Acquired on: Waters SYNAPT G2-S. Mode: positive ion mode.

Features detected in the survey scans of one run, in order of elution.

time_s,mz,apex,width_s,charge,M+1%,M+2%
215,295.8965,2.8e2,38,-,-,-
215,258.1501,2.4e2,17,-,-,-
215,162.0997,2.3e2,25,-,-,-
215,201.8642,1.9e2,27,-,-,-
215,261.8894,1.7e2,16,-,-,-
217,275.8879,5.8e2,51,-,-,-
217,160.9164,2.5e2,24,-,-,-
217,256.8553,2.4e2,30,-,-,-
217,90.9030,2.0e2,10,-,-,-
217,125.1071,1.8e2,30,-,-,-
217,191.9175,1.8e2,21,-,-,-
217,280.8668,1.6e2,19,-,-,-
217,167.9642,1.5e2,19,-,-,-
219,189.9338,2.7e2,16,-,-,-
219,189.9603,2.6e2,38,-,-,-
219,352.1925,2.2e2,16,-,-,-
219,192.9486,2.0e2,14,-,-,-
219,226.9224,1.5e2,17,-,-,-
221,257.9676,4.0e2,32,-,-,-
221,186.9241,2.8e2,11,-,-,-
221,254.8909,2.3e2,43,-,-,-
223,233.0763,4.0e2,25,-,-,-
223,311.8529,3.0e2,32,-,-,-
223,185.1141,3.0e2,29,-,-,-
223,205.9311,2.6e2,15,-,-,-
223,193.1315,2.3e2,21,-,-,-
223,178.9902,2.1e2,32,-,-,-
223,258.8538,2.0e2,36,-,-,-
226,144.9976,3.9e2,51,-,-,-
226,181.9785,3.5e2,25,-,-,-
226,293.8525,3.0e2,13,-,-,-
226,186.1842,1.8e2,56,-,-,-
226,147.9641,1.7e2,24,-,-,-
228,234.9329,4.4e2,34,-,-,-
228,157.9730,3.4e2,53,-,-,-
228,178.1315,2.7e2,38,-,-,-
228,161.1322,2.2e2,26,-,-,-
230,209.9805,5.7e2,62,-,-,-
230,258.1496,3.7e2,13,-,-,-
230,267.8987,3.7e2,23,-,-,-
230,185.9263,3.5e2,19,-,-,-
230,212.0152,3.3e2,13,-,-,-
230,132.0032,3.0e2,38,-,-,-
230,174.9721,3.0e2,29,-,-,-
230,210.9504,2.8e2,36,-,-,-
230,309.2014,2.3e2,21,-,-,-
230,242.8838,2.3e2,21,-,-,-
230,189.9245,2.0e2,43,-,-,-
230,141.9708,1.9e2,15,-,-,-
230,149.9624,1.8e2,19,-,-,-
232,209.9435,3.3e2,21,-,-,-
232,151.9373,2.9e2,64,-,-,-
232,176.0128,2.5e2,12,-,-,-
232,230.8672,2.3e2,27,-,-,-
232,188.9234,2.0e2,49,-,-,-
232,202.8946,1.8e2,14,-,-,-
232,187.0936,1.8e2,17,-,-,-
232,115.9794,1.5e2,13,-,-,-
234,187.9240,4.6e2,36,-,-,-
234,277.1246,3.7e2,40,-,-,-
234,176.9725,3.0e2,40,-,-,-
234,140.9617,3.0e2,28,-,-,-
234,195.1202,2.9e2,107,-,-,-
234,132.9683,2.9e2,21,-,-,-
234,310.8477,2.2e2,62,-,-,-
234,293.1077,2.1e2,40,-,-,-
234,102.9477,2.1e2,40,-,-,-
234,201.8870,1.7e2,30,-,-,-
234,254.8873,1.6e2,36,-,-,-
236,172.1521,3.4e2,25,-,-,-
236,215.0887,2.9e2,8,-,-,-
236,277.8623,2.7e2,36,-,-,-
236,193.9068,2.7e2,43,-,-,-
236,175.9203,2.1e2,19,-,-,-
236,263.8663,2.0e2,34,-,-,-
236,380.2237,1.7e2,16,-,-,-
236,347.8148,1.5e2,10,-,-,-
238,193.9198,6.2e2,10,-,-,-
238,217.9558,5.0e2,8,-,-,-
238,219.8970,4.0e2,45,-,-,-
238,178.9900,3.7e2,11,-,-,-
238,170.9897,3.5e2,45,-,-,-
238,284.8941,3.3e2,58,-,-,-
238,144.9822,3.0e2,45,-,-,-
238,391.2829,2.4e2,40,-,-,-
238,318.0510,2.2e2,25,-,-,-
238,336.8634,2.1e2,28,-,-,-
240,248.8638,3.0e2,19,-,-,-
240,183.9227,2.9e2,119,-,-,-
240,267.9524,2.3e2,38,-,-,-
240,89.0707,1.6e2,15,-,-,-
240,160.9171,1.5e2,25,-,-,-
242,156.9742,4.9e2,143,-,-,-
242,136.9215,4.5e2,66,-,-,-
242,236.8779,3.5e2,17,-,-,-
242,414.2685,2.5e2,19,-,-,-
242,156.9612,1.7e2,15,-,-,-
242,152.9792,1.7e2,24,-,-,-
242,281.8809,1.5e2,15,-,-,-
242,199.9889,1.3e2,15,-,-,-
245,209.9526,6.6e2,11,-,-,-
245,187.1266,5.5e2,40,-,-,-
245,138.9637,4.8e2,147,-,-,-
245,287.8891,4.7e2,51,-,-,-
245,162.0994,3.0e2,92,-,-,-
245,232.9426,2.7e2,25,-,-,-
245,171.9911,2.6e2,13,-,-,-
245,215.9026,2.1e2,25,-,-,-
245,314.8532,1.9e2,21,-,-,-
245,111.0228,1.7e2,21,-,-,-
247,334.8694,4.0e2,23,-,-,-
247,222.9584,3.7e2,27,-,-,-
247,233.0766,2.7e2,21,-,-,-
247,282.8830,2.3e2,23,-,-,-
249,230.8897,8.2e2,34,-,-,-
249,277.1027,7.8e2,14,-,-,-
249,239.1482,3.5e2,24,-,-,-
249,183.0989,2.7e2,17,-,-,-
249,286.9209,2.5e2,32,-,-,-
249,203.9055,2.5e2,21,-,-,-
249,260.8860,2.4e2,17,-,-,-
251,219.0559,6.3e2,98,-,-,-
251,235.8699,4.2e2,40,-,-,-
251,237.9341,3.3e2,77,-,-,-
251,275.1087,3.2e2,23,-,-,-
251,313.9020,2.8e2,11,-,-,-
251,256.8928,2.7e2,38,-,-,-
251,183.9324,2.4e2,51,-,-,-
251,121.0394,2.0e2,45,-,-,-
251,277.8982,1.9e2,23,-,-,-
251,335.2251,1.9e2,14,-,-,-
251,201.8638,1.9e2,11,-,-,-
251,193.1289,1.7e2,21,-,-,-
251,280.8883,1.5e2,17,-,-,-
253,126.9705,3.8e2,47,-,-,-
253,256.8907,3.8e2,34,-,-,-
255,141.1098,4.0e2,36,-,-,-
255,337.1246,3.8e2,15,-,-,-
255,114.9584,2.9e2,34,-,-,-
255,295.8937,2.3e2,17,-,-,-
255,143.9579,2.2e2,38,-,-,-
255,123.9644,2.1e2,27,-,-,-
255,161.9714,2.1e2,13,-,-,-
255,408.7891,2.0e2,32,-,-,-
255,169.9903,2.0e2,15,-,-,-
255,128.9861,1.5e2,10,-,-,-
257,321.1507,1.4e3,12,-,-,-
257,157.0833,8.2e2,47,-,-,-
257,183.0947,4.4e2,16,-,-,-
257,177.9482,4.3e2,34,-,-,-
257,114.0910,4.2e2,49,-,-,-
257,195.9302,3.0e2,53,-,-,-
257,138.9716,2.9e2,72,-,-,-
257,195.9671,2.4e2,21,-,-,-
257,160.9668,2.4e2,12,-,-,-
257,295.8835,2.1e2,36,-,-,-
257,143.9748,2.0e2,16,-,-,-
259,194.9369,3.2e2,15,-,-,-
259,172.9426,2.8e2,21,-,-,-
259,242.8842,2.7e2,13,-,-,-
259,171.9774,2.5e2,25,-,-,-
259,291.8623,2.4e2,13,-,-,-
259,186.9644,2.2e2,23,-,-,-
259,319.0842,1.6e2,12,-,-,-
259,279.8617,1.2e2,15,-,-,-
262,177.9787,4.4e2,34,-,-,-
262,181.9810,4.1e2,32,-,-,-
262,258.1485,3.4e2,16,-,-,-
262,193.9188,2.9e2,15,-,-,-
262,212.0160,2.7e2,58,-,-,-
262,147.9618,2.6e2,45,-,-,-
262,282.2225,1.9e2,14,-,-,-
262,164.9847,1.7e2,34,-,-,-
264,158.0962,1.0e3,40,1,18,-
264,218.1085,4.2e2,25,-,-,-
264,112.9698,3.4e2,17,-,-,-
264,245.0996,2.2e2,27,-,-,-
264,282.8800,1.9e2,17,-,-,-
264,247.8665,1.9e2,25,-,-,-
264,203.1064,1.8e2,11,-,-,-
264,314.8502,1.4e2,19,-,-,-
266,138.9654,5.3e2,13,-,-,-
266,132.9742,5.1e2,23,-,-,-
266,388.1291,3.6e2,13,-,-,-
266,116.9651,2.9e2,32,-,-,-
266,157.9729,2.8e2,21,-,-,-
266,223.9882,2.3e2,26,-,-,-
266,190.9529,2.2e2,45,-,-,-
266,229.9289,1.6e2,19,-,-,-
268,213.9682,4.8e2,19,-,-,-
268,142.9605,4.3e2,32,-,-,-
268,231.1203,4.2e2,15,-,-,-
268,194.9531,3.3e2,55,-,-,-
268,193.1311,3.1e2,64,-,-,-
268,103.9555,2.8e2,53,-,-,-
268,111.0918,2.8e2,88,-,-,-
270,130.1587,1.3e3,21,-,-,-
270,293.8499,3.5e2,24,-,-,-
270,199.9899,3.3e2,23,-,-,-
270,230.9597,2.4e2,17,-,-,-
